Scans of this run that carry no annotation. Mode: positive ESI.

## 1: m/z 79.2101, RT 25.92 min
m/e | Intensity
---: | ---:
61.0109 | 328
62.0187 | 82
62.9902 | 34
63.9979 | 999

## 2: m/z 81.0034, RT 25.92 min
m/e | Intensity
---: | ---:
63.0067 | 351
64.0145 | 86
64.9859 | 34
65.9937 | 999

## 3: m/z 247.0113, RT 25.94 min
m/e | Intensity
---: | ---:
144.9978 | 123
154.9821 | 221
156.9978 | 213
168.9175 | 256
168.9978 | 207
176.9699 | 998
186.9282 | 999
187.0089 | 251
190.9854 | 152
200.9435 | 160
202.9855 | 820
205.0013 | 176
232.9961 | 436
233.0320 | 232

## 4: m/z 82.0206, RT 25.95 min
m/e | Intensity
---: | ---:
62.0143 | 8
64.0100 | 212
64.9860 | 12
65.0179 | 50
65.9937 | 344
66.9971 | 269
80.0577 | 8
82.0206 | 999

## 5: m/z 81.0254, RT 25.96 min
m/e | Intensity
---: | ---:
63.0067 | 354
64.0145 | 86
64.9859 | 37
65.9937 | 999

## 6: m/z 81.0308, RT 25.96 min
m/e | Intensity
---: | ---:
63.0067 | 357
64.0145 | 86
64.9859 | 36
65.9937 | 999

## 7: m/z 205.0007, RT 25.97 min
m/e | Intensity
---: | ---:
61.0109 | 161
116.9666 | 68
130.9821 | 393
144.9978 | 641
159.0135 | 143
159.1173 | 20
160.9750 | 23
162.9542 | 39
176.9700 | 134
190.9856 | 999
205.0013 | 210

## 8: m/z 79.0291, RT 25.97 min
m/e | Intensity
---: | ---:
61.0109 | 325
62.0187 | 81
62.9902 | 33
63.9979 | 999

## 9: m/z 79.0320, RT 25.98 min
m/e | Intensity
---: | ---:
61.0109 | 336
62.0187 | 82
62.9901 | 36
63.9979 | 999

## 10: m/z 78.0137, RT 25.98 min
m/e | Intensity
---: | ---:
61.0109 | 181
62.0187 | 34
62.9902 | 999
63.9980 | 438
78.0136 | 314

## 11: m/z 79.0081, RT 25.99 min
m/e | Intensity
---: | ---:
61.0109 | 332
62.0187 | 83
62.9902 | 37
63.9979 | 999

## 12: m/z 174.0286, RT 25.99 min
m/e | Intensity
---: | ---:
116.9664 | 73
117.9663 | 44
130.9821 | 58
131.9535 | 30
131.9818 | 76
132.0810 | 46
144.9977 | 35
145.9972 | 76
157.9970 | 42
159.0135 | 137
159.9850 | 46
160.0141 | 999
174.0288 | 88

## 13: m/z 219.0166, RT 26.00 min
m/e | Intensity
---: | ---:
61.0109 | 22
116.9664 | 22
130.9821 | 71
144.9977 | 279
159.0134 | 999
173.0291 | 81
176.9698 | 21
205.0011 | 22
219.0168 | 111

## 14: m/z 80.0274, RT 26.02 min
m/e | Intensity
---: | ---:
53.0389 | 23
62.0103 | 84
62.0142 | 225
63.0181 | 19
63.0220 | 49
63.9979 | 375
64.9974 | 248
65.0012 | 313
80.0247 | 999

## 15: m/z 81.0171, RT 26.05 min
m/e | Intensity
---: | ---:
63.0066 | 215
64.0145 | 53
64.9859 | 22
65.9937 | 616
81.0171 | 999

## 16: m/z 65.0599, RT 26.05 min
m/e | Intensity
---: | ---:
51.4116 | 987
57.0828 | 999
60.0527 | 961

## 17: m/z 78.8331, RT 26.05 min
m/e | Intensity
---: | ---:
61.0109 | 333
62.0187 | 82
62.9901 | 36
63.9979 | 999

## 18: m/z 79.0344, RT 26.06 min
m/e | Intensity
---: | ---:
61.0109 | 336
62.0187 | 83
62.9901 | 35
63.9979 | 999

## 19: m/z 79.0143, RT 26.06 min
m/e | Intensity
---: | ---:
61.0109 | 327
62.0187 | 80
62.9901 | 36
63.9979 | 999

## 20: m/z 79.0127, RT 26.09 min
m/e | Intensity
---: | ---:
61.0109 | 322
62.0187 | 79
62.9901 | 35
63.9979 | 999

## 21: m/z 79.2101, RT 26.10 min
m/e | Intensity
---: | ---:
61.0109 | 329
62.0187 | 82
62.9901 | 36
63.9979 | 999

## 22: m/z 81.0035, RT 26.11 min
m/e | Intensity
---: | ---:
63.0067 | 353
64.0145 | 83
64.9859 | 37
65.9937 | 999

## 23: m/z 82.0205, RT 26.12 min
m/e | Intensity
---: | ---:
62.0142 | 9
64.0100 | 210
64.9860 | 9
65.0179 | 48
65.9937 | 326
66.9971 | 275
80.0577 | 9
82.0206 | 999

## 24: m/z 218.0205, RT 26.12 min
m/e | Intensity
---: | ---:
61.0109 | 26
115.9703 | 27
129.9859 | 76
144.0015 | 295
156.0740 | 55
157.0181 | 37
158.0172 | 999
172.0328 | 100
204.0052 | 22
218.0207 | 107

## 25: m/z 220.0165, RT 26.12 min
m/e | Intensity
---: | ---:
61.0110 | 33
116.9665 | 26
130.9821 | 53
131.9817 | 62
144.0018 | 23
144.9978 | 152
145.9972 | 257
158.0172 | 58
159.0135 | 427
160.0134 | 999
173.0291 | 40
174.0288 | 91
206.0015 | 33
220.0174 | 169

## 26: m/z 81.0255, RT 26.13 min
m/e | Intensity
---: | ---:
63.0067 | 350
64.0145 | 85
64.9859 | 36
65.9937 | 999

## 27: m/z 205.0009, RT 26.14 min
m/e | Intensity
---: | ---:
61.0109 | 172
116.9666 | 62
130.9821 | 400
144.9978 | 619
159.0135 | 144
159.1170 | 22
162.9541 | 44
176.9700 | 141
187.1120 | 21
190.9856 | 999
205.0014 | 198

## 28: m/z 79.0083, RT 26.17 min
m/e | Intensity
---: | ---:
61.0109 | 331
62.0187 | 84
62.9901 | 36
63.9979 | 999

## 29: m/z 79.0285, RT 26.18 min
m/e | Intensity
---: | ---:
61.0109 | 334
62.0187 | 86
62.9902 | 36
63.9979 | 999

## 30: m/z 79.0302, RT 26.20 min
m/e | Intensity
---: | ---:
61.0109 | 334
62.0187 | 81
62.9902 | 36
63.9979 | 999

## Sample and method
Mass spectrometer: Q Exactive HF
Material: river surface water
Method: LC-HRMS Q Exactive HF, positive mode
Extract: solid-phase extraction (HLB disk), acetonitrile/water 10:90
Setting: river, Luxembourg monitoring
Study: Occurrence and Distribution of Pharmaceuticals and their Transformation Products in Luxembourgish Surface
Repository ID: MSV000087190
